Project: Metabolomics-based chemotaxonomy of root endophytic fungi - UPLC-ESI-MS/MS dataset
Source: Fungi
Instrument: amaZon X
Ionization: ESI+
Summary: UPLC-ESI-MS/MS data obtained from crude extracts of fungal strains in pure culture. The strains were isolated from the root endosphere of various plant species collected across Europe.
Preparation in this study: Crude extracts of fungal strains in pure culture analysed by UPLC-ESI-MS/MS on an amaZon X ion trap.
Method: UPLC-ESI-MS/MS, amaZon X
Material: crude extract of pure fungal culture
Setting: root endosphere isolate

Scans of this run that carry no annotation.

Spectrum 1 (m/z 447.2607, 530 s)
- major (>30%): 429.3017
- moderate (5-30%): 247.1682 / 427.3515 / 428.2557 / 430.2874
- minor (<5%): 175.1022 / 177.1596 / 248.2172 / 263.2538 / 401.2189 / 411.3197 / 417.3544

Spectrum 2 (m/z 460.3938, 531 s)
- major (>30%): 426.2990 / 427.3230 / 442.2150
- moderate (5-30%): 175.1077 / 230.0847 / 282.1413 / 286.1097 / 312.1430 / 342.1664 / 384.2408 / 441.2396 / 443.2334 / 444.1733
- minor (<5%): 176.1449 / 231.2286 / 275.0983 / 278.1540 / 281.0248 / 324.1985 / 348.7750 / 350.1591 / 382.1215 / 385.2141 / 388.1848 / 390.2958 / 401.2564 / 413.2668 / 416.2691 / 423.1005 / 423.3259 / 424.1227 / 424.3666 / 425.2751 / 428.3190 / 432.2266 / 451.2405

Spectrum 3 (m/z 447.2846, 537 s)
- major (>30%): 427.2856 / 428.2246 / 429.2986
- moderate (5-30%): 247.1486 / 248.1038 / 272.0922 / 382.2188 / 384.1592 / 389.2103 / 409.2606 / 411.3248 / 430.2904
- minor (<5%): 175.1984 / 216.0995 / 231.1158 / 259.9849 / 273.1066 / 287.1052 / 309.1696 / 315.2704 / 342.1010 / 343.2463 / 359.1527 / 361.3424 / 366.1169 / 385.0639 / 386.2319 / 387.2669 / 388.4599 / 391.2550 / 399.2480 / 410.1805 / 412.3150 / 417.1573 / 418.1403 / 437.2247

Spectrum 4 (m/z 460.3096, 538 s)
- major (>30%): 426.3034 / 427.2370
- moderate (5-30%): 428.3044 / 443.3062
- minor (<5%): 277.3252 / 423.3673 / 425.3899 / 440.3107 / 441.2567 / 442.2983 / 444.2977

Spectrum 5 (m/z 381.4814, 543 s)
- major (>30%): 169.0893 / 209.0706 / 321.1998
- moderate (5-30%): 123.0920 / 129.0699 / 131.1327 / 145.1041 / 147.1476 / 159.1370 / 173.1167 / 179.1958 / 187.0932 / 191.0822 / 193.1220 / 197.0979 / 205.0824 / 207.1372 / 210.0688 / 219.1790 / 233.0437 / 243.1479 / 285.2162 / 303.1575 / 322.2239
- minor (<5%): 135.1556 / 137.1466 / 149.1856 / 151.1132 / 163.1699 / 170.0695 / 183.0535 / 225.0873 / 247.1727 / 251.1570 / 261.1644 / 304.1698

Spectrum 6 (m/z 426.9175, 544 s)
- major (>30%): 245.1611
- moderate (5-30%): 173.1540 / 174.0830 / 246.1967 / 389.1423 / 407.1807
- minor (<5%): 159.1226 / 175.0766 / 231.1925 / 243.1572 / 267.1523 / 283.1031 / 289.1550 / 297.0431 / 297.2609 / 316.1160 / 319.2284 / 326.2003 / 333.2734 / 337.1782 / 343.2217 / 356.2114 / 365.2490 / 366.1662 / 375.9910 / 379.2125 / 380.3877 / 381.1010 / 383.3033 / 389.3259 / 390.2670 / 397.2841 / 408.3387 / 409.0605 / 409.2772 / 413.6781

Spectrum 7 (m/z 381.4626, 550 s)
- major (>30%): 169.0996 / 209.1235 / 321.2082
- moderate (5-30%): 109.0498 / 121.0828 / 123.1564 / 129.0411 / 131.1028 / 145.0986 / 147.1155 / 149.1422 / 163.0956 / 170.1135 / 172.9973 / 173.2059 / 179.1283 / 187.1520 / 189.0939 / 191.0566 / 192.1134 / 197.1027 / 205.0141 / 207.1385 / 210.0917 / 225.1117 / 233.0345 / 243.2174 / 288.1469 / 303.2383 / 322.1688
- minor (<5%): 107.1421 / 174.1155 / 194.0529 / 201.0791 / 217.1714 / 219.1512

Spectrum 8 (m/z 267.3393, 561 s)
- major (>30%): 150.9281 / 154.0931 / 166.9343 / 179.0841 / 209.0588
- moderate (5-30%): 105.0506 / 113.0825 / 118.8896 / 119.1507 / 121.1408 / 131.1667 / 135.1449 / 137.1670 / 149.1463 / 153.0609 / 159.1479 / 171.0217 / 175.0217 / 177.0225 / 178.1158 / 191.1462 / 211.0256 / 222.1467 / 237.1156 / 248.1144 / 249.0841
- minor (<5%): 219.0797 / 225.8608 / 228.8253 / 247.1427

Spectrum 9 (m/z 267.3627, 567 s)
- major (>30%): 154.8254 / 155.0549 / 211.0232
- moderate (5-30%): 123.0424 / 154.0699 / 158.9691 / 167.1783 / 177.1168 / 181.1057 / 188.8655 / 201.0525 / 223.1073 / 225.0115 / 229.1645 / 242.9796 / 244.1175 / 247.0613 / 247.2624 / 248.1782

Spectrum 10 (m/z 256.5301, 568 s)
- major (>30%): 237.2052
- moderate (5-30%): 123.0756 / 135.1337 / 148.9906 / 153.0656 / 163.1703 / 171.1438 / 185.0895 / 216.1782 / 219.1921 / 220.1155 / 231.9541 / 238.1911 / 239.1151
- minor (<5%): 143.0965 / 164.1153 / 167.0214 / 170.1114 / 181.1160 / 186.9588 / 193.0533 / 194.9671 / 195.1138 / 215.0843 / 254.9579

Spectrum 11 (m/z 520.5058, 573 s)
- major (>30%): 184.0686 / 502.2986
- moderate (5-30%): 185.1104 / 503.2996
- minor (<5%): 186.0942 / 504.2818

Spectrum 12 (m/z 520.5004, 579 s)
- major (>30%): 184.0515 / 502.3072
- moderate (5-30%): 185.0458 / 421.2945 / 459.1084 / 461.3238 / 477.2098 / 503.2836 / 504.3102
- minor (<5%): 320.1781 / 356.1557 / 357.3509 / 369.2405 / 389.2810 / 393.0784 / 394.2404 / 401.2167 / 409.1348 / 420.9620 / 422.2406 / 432.3201 / 439.1949 / 459.3358 / 460.1237 / 463.2495 / 466.3968 / 474.2688 / 478.1894 / 479.1713 / 483.4553 / 484.2843 / 491.3187 / 492.1487 / 497.6795 / 501.3537 / 511.8632
